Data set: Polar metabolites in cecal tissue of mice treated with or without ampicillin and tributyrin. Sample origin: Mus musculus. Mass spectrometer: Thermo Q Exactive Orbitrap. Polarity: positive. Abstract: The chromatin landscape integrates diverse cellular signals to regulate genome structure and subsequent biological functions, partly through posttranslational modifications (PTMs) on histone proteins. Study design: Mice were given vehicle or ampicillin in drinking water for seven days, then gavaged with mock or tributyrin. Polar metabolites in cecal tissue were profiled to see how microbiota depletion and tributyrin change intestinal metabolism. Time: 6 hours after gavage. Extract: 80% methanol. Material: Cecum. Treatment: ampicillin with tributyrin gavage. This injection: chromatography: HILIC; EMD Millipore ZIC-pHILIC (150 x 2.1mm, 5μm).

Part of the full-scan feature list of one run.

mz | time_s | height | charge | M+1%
117.102 | 681 | 2.2e5 | - | -
243.095 | 681 | 2.1e5 | - | -
101.115 | 681 | 1.6e5 | - | -
209.069 | 681 | 1.5e5 | - | -
253.122 | 681 | 1.4e5 | - | -
131.082 | 681 | 1.2e5 | - | -
244.079 | 681 | 1.2e5 | - | -
84.081 | 681 | 1.1e5 | - | -
120.065 | 681 | 1.1e5 | - | -
205.082 | 681 | 9.6e4 | - | -
217.068 | 681 | 8.9e4 | - | -
205.118 | 681 | 8.9e4 | - | -
191.111 | 681 | 8.8e4 | - | -
98.096 | 681 | 8.4e4 | - | -
156.065 | 681 | 7.5e4 | - | -
253.129 | 681 | 6.8e4 | - | -
488.178 | 681 | 1.5e5 | 1 | 21
538.205 | 681 | 7.7e4 | 1 | 22
476.230 | 681 | 6.1e4 | 1 | 25
134.118 | 683 | 6.7e5 | - | -
105.074 | 683 | 5.1e5 | 1 | 12
277.089 | 683 | 5.1e5 | 1 | 14
124.087 | 683 | 4.4e5 | - | -
88.087 | 683 | 4.1e5 | - | -
107.052 | 683 | 4.0e5 | - | -
128.118 | 683 | 3.8e5 | - | -
114.091 | 683 | 3.3e5 | - | -
276.196 | 683 | 2.9e5 | - | -
140.082 | 683 | 2.7e5 | - | -
252.049 | 683 | 2.5e5 | - | -
226.155 | 683 | 2.3e5 | - | -
192.074 | 683 | 2.2e5 | - | -
64.016 | 683 | 2.0e5 | - | -
378.133 | 683 | 1.7e5 | - | -
327.116 | 683 | 1.7e5 | - | -
244.191 | 683 | 1.2e5 | - | -
343.090 | 683 | 1.2e5 | - | -
260.053 | 683 | 1.1e5 | - | -
186.073 | 683 | 1.1e5 | - | -
315.158 | 683 | 1.1e5 | - | -
111.092 | 683 | 1.0e5 | - | -
162.076 | 683 | 9.7e4 | - | -
260.197 | 683 | 9.1e4 | - | -
173.140 | 683 | 8.7e4 | - | -
261.121 | 683 | 8.3e4 | - | -
150.055 | 683 | 8.2e4 | - | -
291.078 | 683 | 7.7e4 | - | -
97.076 | 683 | 7.6e4 | - | -
180.123 | 683 | 7.4e4 | - | -
138.066 | 683 | 7.1e4 | - | -
158.129 | 683 | 6.8e4 | - | -
149.074 | 683 | 6.7e4 | - | -
174.124 | 683 | 6.5e4 | - | -
216.067 | 683 | 6.3e4 | - | -
222.097 | 683 | 6.1e4 | - | -
184.108 | 683 | 6.1e4 | - | -
321.058 | 683 | 6.0e4 | - | -
223.155 | 683 | 5.7e4 | - | -
73.065 | 685 | 7.3e5 | - | -
219.098 | 685 | 3.3e5 | - | -
61.040 | 685 | 3.1e5 | - | -
301.179 | 685 | 2.7e5 | - | -
151.035 | 685 | 1.7e5 | - | -
170.129 | 685 | 1.5e5 | - | -
99.055 | 685 | 1.5e5 | - | -
305.134 | 685 | 1.4e5 | - | -
208.048 | 685 | 1.3e5 | - | -
188.128 | 685 | 1.3e5 | - | -
144.065 | 685 | 1.2e5 | - | -
176.092 | 685 | 1.1e5 | - | -
188.103 | 685 | 1.1e5 | - | -
110.071 | 685 | 1.1e5 | - | -
228.196 | 685 | 1.0e5 | - | -
294.100 | 685 | 1.0e5 | - | -
176.128 | 685 | 9.5e4 | - | -
328.187 | 685 | 9.3e4 | - | -
161.092 | 685 | 7.7e4 | - | -
174.112 | 685 | 7.2e4 | - | -
195.123 | 685 | 6.1e4 | - | -
180.087 | 685 | 5.7e4 | - | -
531.293 | 685 | 7.7e4 | 2 | 54
146.980 | 687 | 4.1e5 | - | -
150.058 | 687 | 3.7e5 | - | -
85.076 | 687 | 3.3e5 | - | -
238.111 | 687 | 2.4e5 | - | -
204.123 | 687 | 1.7e5 | - | -
95.060 | 687 | 1.7e5 | - | -
130.109 | 687 | 1.5e5 | - | -
150.113 | 687 | 1.5e5 | - | -
98.071 | 687 | 1.1e5 | - | -
128.082 | 687 | 8.2e4 | - | -
133.105 | 687 | 7.1e4 | - | -
139.050 | 687 | 6.2e4 | - | -
440.220 | 687 | 6.4e4 | 2 | 49
58.065 | 688 | 6.1e5 | - | -
124.087 | 688 | 4.2e5 | - | -
212.139 | 688 | 3.0e5 | - | -
268.137 | 688 | 3.0e5 | - | -
73.076 | 688 | 2.9e5 | - | -
59.073 | 688 | 1.9e5 | - | -
115.086 | 688 | 1.3e5 | - | -
155.107 | 688 | 1.2e5 | - | -
171.090 | 688 | 8.0e4 | - | -
260.093 | 688 | 7.8e4 | - | -
226.180 | 688 | 6.9e4 | - | -
87.044 | 688 | 6.4e4 | - | -
90.977 | 688 | 5.6e4 | - | -
121.076 | 690 | 4.3e5 | - | -
125.071 | 690 | 3.2e5 | - | -
103.086 | 690 | 2.9e5 | - | -
112.050 | 690 | 2.9e5 | - | -
234.097 | 690 | 2.9e5 | - | -
164.074 | 690 | 2.7e5 | - | -
160.097 | 690 | 2.5e5 | - | -
103.039 | 690 | 1.7e5 | - | -
147.047 | 690 | 1.6e5 | - | -
162.046 | 690 | 1.5e5 | - | -
241.155 | 690 | 1.2e5 | - | -
147.092 | 690 | 1.0e5 | - | -
251.139 | 690 | 9.5e4 | - | -
256.177 | 690 | 8.2e4 | - | -
62.982 | 690 | 5.9e4 | - | -
475.132 | 691 | 1.8e5 | 1 | 23
102.103 | 692 | 5.3e5 | - | -
59.073 | 692 | 4.5e5 | - | -
164.119 | 692 | 4.4e5 | - | -
85.028 | 692 | 1.2e5 | - | -
142.086 | 692 | 1.1e5 | - | -
84.044 | 692 | 1.1e5 | - | -
160.043 | 692 | 1.1e5 | - | -
219.026 | 692 | 1.1e5 | - | -
78.956 | 692 | 1.0e5 | - | -
138.055 | 692 | 5.8e4 | - | -
217.118 | 694 | 4.3e5 | - | -
102.091 | 694 | 3.1e5 | - | -
130.098 | 694 | 2.9e5 | - | -
144.927 | 694 | 1.2e5 | - | -
102.055 | 694 | 1.0e5 | - | -
268.104 | 696 | 3.8e5 | - | -
141.066 | 696 | 2.6e5 | - | -
203.052 | 696 | 2.3e5 | - | -
170.081 | 696 | 2.0e5 | - | -
166.086 | 696 | 1.9e5 | - | -
284.197 | 696 | 1.2e5 | - | -
57.034 | 696 | 7.7e4 | - | -
59.049 | 696 | 6.8e4 | - | -
59.073 | 698 | 5.8e5 | - | -
58.064 | 698 | 3.1e5 | - | -
76.076 | 698 | 3.0e5 | - | -
120.102 | 698 | 2.3e5 | - | -
60.058 | 700 | 2.4e5 | - | -
128.953 | 700 | 8.6e4 | - | -
88.087 | 702 | 2.6e5 | - | -
89.071 | 702 | 2.3e5 | - | -
89.034 | 702 | 1.2e5 | - | -
90.977 | 702 | 8.8e4 | - | -
110.071 | 702 | 7.6e4 | - | -
101.071 | 704 | 1.3e5 | - | -
84.044 | 704 | 1.2e5 | - | -
204.087 | 704 | 1.1e5 | - | -
151.097 | 704 | 1.0e5 | - | -
142.086 | 704 | 9.3e4 | - | -
98.071 | 704 | 9.0e4 | - | -
110.060 | 704 | 6.3e4 | - | -
151.035 | 706 | 5.9e5 | - | -
161.092 | 706 | 1.9e5 | - | -
168.077 | 706 | 1.1e5 | - | -
126.055 | 706 | 9.6e4 | - | -
154.050 | 706 | 8.8e4 | - | -
168.096 | 706 | 8.2e4 | - | -
333.169 | 708 | 7.6e5 | 1 | 10
167.013 | 708 | 6.6e5 | - | -
102.128 | 708 | 4.6e5 | - | -
149.082 | 708 | 4.2e5 | - | -
144.102 | 708 | 3.0e5 | - | -
262.129 | 708 | 2.4e5 | - | -
56.050 | 708 | 2.3e5 | - | -
172.060 | 708 | 2.1e5 | - | -
125.986 | 708 | 1.8e5 | - | -
172.116 | 708 | 1.7e5 | - | -
227.079 | 708 | 1.4e5 | - | -
137.046 | 708 | 1.2e5 | - | -
244.191 | 708 | 1.2e5 | - | -
153.033 | 708 | 1.1e5 | - | -
208.039 | 708 | 1.1e5 | - | -
213.123 | 708 | 9.8e4 | - | -
111.092 | 708 | 9.6e4 | - | -
193.974 | 708 | 9.2e4 | - | -
115.069 | 708 | 8.6e4 | - | -
94.930 | 708 | 8.5e4 | - | -
172.097 | 708 | 7.4e4 | - | -
86.071 | 708 | 7.3e4 | - | -
126.091 | 708 | 6.8e4 | - | -
124.100 | 708 | 6.1e4 | - | -
299.124 | 708 | 6.0e4 | - | -
105.066 | 708 | 6.0e4 | - | -
110.009 | 708 | 5.8e4 | - | -
450.257 | 708 | 6.1e4 | 1 | 24
162.076 | 710 | 2.7e5 | - | -
202.180 | 710 | 2.1e5 | - | -
